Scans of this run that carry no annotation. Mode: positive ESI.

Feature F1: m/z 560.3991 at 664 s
560.3909 100
179.0697 37
197.0820 31
151.0771 25
558.3796 20
448.2648 17
161.0586 15
133.0640 13
449.2685 13
558.4990 12
336.1443 12
279.0900 9
257.1004 8
236.1297 8
318.1297 8
451.2300 7
175.1504 7
239.1835 7

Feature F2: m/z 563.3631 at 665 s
563.3561 100
560.3920 39
561.3961 32
197.0813 21
179.0703 19
151.0741 16
391.2078 9
336.1448 6
503.3352 6
133.0684 5
448.2676 5
181.1240 5
180.0724 5
167.0656 4
232.1319 4
451.2326 3
279.0851 3
339.1022 3

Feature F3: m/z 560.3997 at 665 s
197.0810 100
558.3750 87
179.0699 70
151.0742 32
391.2056 27
448.2664 25
236.1274 21
446.2468 19
198.0847 18
181.1232 18
257.1029 17
336.1479 14
279.0802 14
503.3326 13
133.0638 12
451.2367 12
449.2669 11
180.0716 11

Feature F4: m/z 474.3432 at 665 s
414.3167 100
153.0538 78
283.1884 56
171.0612 54
261.1171 44
442.3099 40
105.0696 39
415.3132 39
276.1406 31
253.0688 22
443.3151 19
472.4480 19
161.1235 16
141.0559 15
332.2430 15
225.1130 15
148.1232 13
264.1375 12

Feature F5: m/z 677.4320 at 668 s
677.4233 100
505.2758 21
617.3990 17
279.0854 17
565.2923 15
674.4545 11
506.2754 8
675.4546 7
261.0724 7
618.4028 6
562.3297 6
217.0810 6
488.2701 5
233.0788 5
449.2201 5
477.7817 5
675.4086 5
235.0948 5

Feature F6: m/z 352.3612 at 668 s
352.3593 100
170.1535 8
333.3154 7
308.7189 6
341.7004 6
217.0583 5
331.3024 5
156.1371 5
259.1984 4
324.2695 4

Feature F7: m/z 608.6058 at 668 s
250.2529 100
590.5865 97
278.2857 57
591.5903 44
264.2684 26
268.2661 22
572.5770 15
279.2903 15
238.2511 13
592.5916 12
265.2717 10
176.0730 10
296.2939 10
605.4011 9
251.2520 9
573.5829 8
605.3870 8
266.2805 8

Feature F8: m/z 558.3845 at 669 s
558.3767 100
446.2548 20
448.2666 15
336.1437 13
181.1235 10
236.1296 9
334.1262 8
447.2517 7
197.0809 7
276.1216 6
390.1862 5
372.1814 5
388.2469 5
105.0659 4
161.0578 4
175.0744 4
151.0745 4
179.0698 4

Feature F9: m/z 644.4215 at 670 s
644.4123 100
641.4506 26
586.4051 23
280.1544 19
472.2675 17
477.3234 16
262.1457 15
584.3903 14
234.1477 14
474.2767 13
278.1402 11
246.1545 11
256.1321 11
223.0944 9
534.2975 9
216.1025 8
641.3352 8
302.2083 7

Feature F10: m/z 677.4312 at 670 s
677.4232 100
505.2736 28
617.3998 24
675.4571 20
393.1557 13
477.3162 11
279.0881 9
311.2988 8
261.0800 8
675.3671 8
674.2675 7
385.2390 7
297.0863 7
198.0893 6
565.2875 6
140.1388 6
260.2484 6
321.3094 6

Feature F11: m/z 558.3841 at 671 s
558.3765 100
446.2511 31
448.2668 21
236.1290 16
254.1418 14
181.1241 14
163.1097 12
500.3637 11
388.2475 11
179.0728 10
336.1378 10
190.1215 9
276.1197 8
447.2450 8
386.2301 8
208.1345 8
390.1885 8
334.1270 6

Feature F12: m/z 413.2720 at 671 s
413.2703 100
301.1339 38
392.6599 20
395.2986 20
115.0362 20
156.0933 19
105.0741 19
163.1429 18
201.1648 17
411.3385 17
288.2631 17
106.0695 15
274.1566 15

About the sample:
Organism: Cyanobacteria
Acquired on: maXis
Preparation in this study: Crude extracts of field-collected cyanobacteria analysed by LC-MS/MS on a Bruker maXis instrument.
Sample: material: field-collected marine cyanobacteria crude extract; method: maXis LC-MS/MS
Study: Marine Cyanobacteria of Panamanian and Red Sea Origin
